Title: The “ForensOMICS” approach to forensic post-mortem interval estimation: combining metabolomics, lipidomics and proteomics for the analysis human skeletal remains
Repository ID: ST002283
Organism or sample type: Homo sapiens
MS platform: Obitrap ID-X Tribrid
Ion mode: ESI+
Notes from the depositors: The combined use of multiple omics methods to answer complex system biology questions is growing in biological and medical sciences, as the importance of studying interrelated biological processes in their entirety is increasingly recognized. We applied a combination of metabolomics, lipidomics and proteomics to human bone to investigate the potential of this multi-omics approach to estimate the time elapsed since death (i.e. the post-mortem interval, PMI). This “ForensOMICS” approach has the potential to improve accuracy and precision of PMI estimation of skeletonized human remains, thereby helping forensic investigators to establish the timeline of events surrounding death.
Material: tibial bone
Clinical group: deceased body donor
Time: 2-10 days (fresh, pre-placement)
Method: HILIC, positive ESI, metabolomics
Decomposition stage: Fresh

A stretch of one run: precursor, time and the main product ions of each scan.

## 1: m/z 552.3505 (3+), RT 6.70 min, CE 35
155.0981 (28), 173.4630 (34), 175.0957 (27), 177.1113 (92), 199.1245 (67), 221.1374 (100), 241.6229 (21), 272.7217 (24), 303.5767 (22), 327.2015 (26), 433.6395 (24), 517.5023 (26), 535.4553 (81), 640.4468 (27), 687.9311 (27), 874.5995 (29), 882.0450 (24)

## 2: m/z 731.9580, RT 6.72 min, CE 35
87.0442 (20), 89.0599 (100), 133.0863 (72), 155.9456 (9), 165.9303 (7), 177.1125 (28), 221.1390 (9), 225.2505 (9), 293.3124 (7), 372.8121 (8), 387.7407 (8), 530.2670 (8), 543.8157 (8), 561.7614 (9), 598.8704 (9), 679.3408 (9)

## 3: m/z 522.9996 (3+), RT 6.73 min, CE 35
133.0853 (100), 147.3267 (15), 147.3353 (16), 147.3453 (20), 147.3553 (29), 147.3647 (17), 147.3746 (18), 173.4563 (14), 173.4635 (20), 177.1115 (33), 199.1243 (17), 221.1383 (18), 226.2617 (14), 253.1819 (13), 426.6910 (15), 556.4265 (19), 794.1587 (18), 838.9755 (18)

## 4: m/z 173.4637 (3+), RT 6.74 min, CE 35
72.0803 (98), 85.0327 (34), 100.9174 (35), 116.0705 (40), 126.2833 (34), 127.1222 (100), 142.3228 (31), 151.5828 (31), 173.4611 (76), 176.0930 (36), 182.2561 (37)

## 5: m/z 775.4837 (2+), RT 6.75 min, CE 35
133.0851 (100), 134.8337 (13), 151.7445 (12), 173.4630 (21), 177.1113 (46), 216.3429 (18), 221.1379 (17), 247.1394 (14), 311.7741 (16), 363.4849 (15), 466.2986 (17), 637.0558 (14), 644.7369 (15), 648.7272 (15), 718.1328 (15), 1192.8737 (20), 1287.7609 (17), 1402.0751 (16)

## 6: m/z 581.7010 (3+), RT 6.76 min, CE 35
147.3378 (41), 147.3463 (47), 147.3540 (52), 147.3636 (72), 147.3722 (40), 173.4597 (81), 177.1114 (100), 194.2014 (37), 221.1369 (40), 253.5991 (38), 281.2943 (51), 281.7899 (33), 282.2788 (67), 299.3051 (41), 537.5340 (62), 647.3308 (31), 740.5365 (39), 1636.4993 (41)

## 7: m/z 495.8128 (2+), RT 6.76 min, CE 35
173.4591 (49), 183.0835 (13), 292.8055 (20), 308.8054 (14), 309.8084 (17), 318.7908 (35), 319.7927 (69), 336.8007 (19), 337.8030 (26), 363.7889 (30), 364.7916 (58), 382.8015 (22), 409.7883 (37), 427.7986 (29), 471.7939 (25), 472.7966 (100), 489.8044 (14), 490.8068 (75)

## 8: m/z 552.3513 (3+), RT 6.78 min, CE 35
173.4581 (79), 173.4671 (37), 177.1113 (100), 198.4525 (25), 199.1250 (28), 208.9957 (27), 221.1368 (45), 243.1492 (27), 312.1157 (29), 453.9699 (27), 487.6658 (24), 535.4550 (75), 788.9020 (28), 1069.2382 (28), 1153.2467 (25), 1188.1108 (32), 1258.1709 (24), 1642.0897 (32)

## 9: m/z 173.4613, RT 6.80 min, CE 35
70.0647 (100), 71.0682 (51), 114.8415 (41), 130.0188 (48)

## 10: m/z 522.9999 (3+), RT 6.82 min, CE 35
133.0851 (100), 147.3480 (26), 147.3569 (41), 147.3664 (27), 147.3757 (25), 173.4620 (56), 177.1112 (68), 221.1373 (26), 250.8783 (22), 330.8432 (27), 515.5958 (23), 565.0810 (23), 580.5125 (26), 952.4886 (25), 1066.0450 (25), 1474.0485 (30), 1485.7396 (27), 1498.6624 (25)

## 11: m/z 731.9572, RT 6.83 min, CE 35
87.0442 (24), 89.0599 (100), 133.0863 (59), 134.0896 (11), 153.8635 (9), 177.1127 (45), 334.1895 (9), 505.3464 (11), 641.0189 (10), 684.2686 (11), 720.0901 (11)

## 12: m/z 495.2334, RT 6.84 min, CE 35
208.8819 (13), 246.8061 (12), 263.8089 (12), 274.8011 (11), 290.7960 (17), 291.8035 (27), 308.8062 (43), 318.7906 (100), 319.7965 (13), 325.8091 (14), 336.8011 (43), 363.7884 (58), 381.7993 (30), 397.7936 (12), 408.7857 (45), 426.7962 (27), 471.7936 (80), 489.8040 (44)
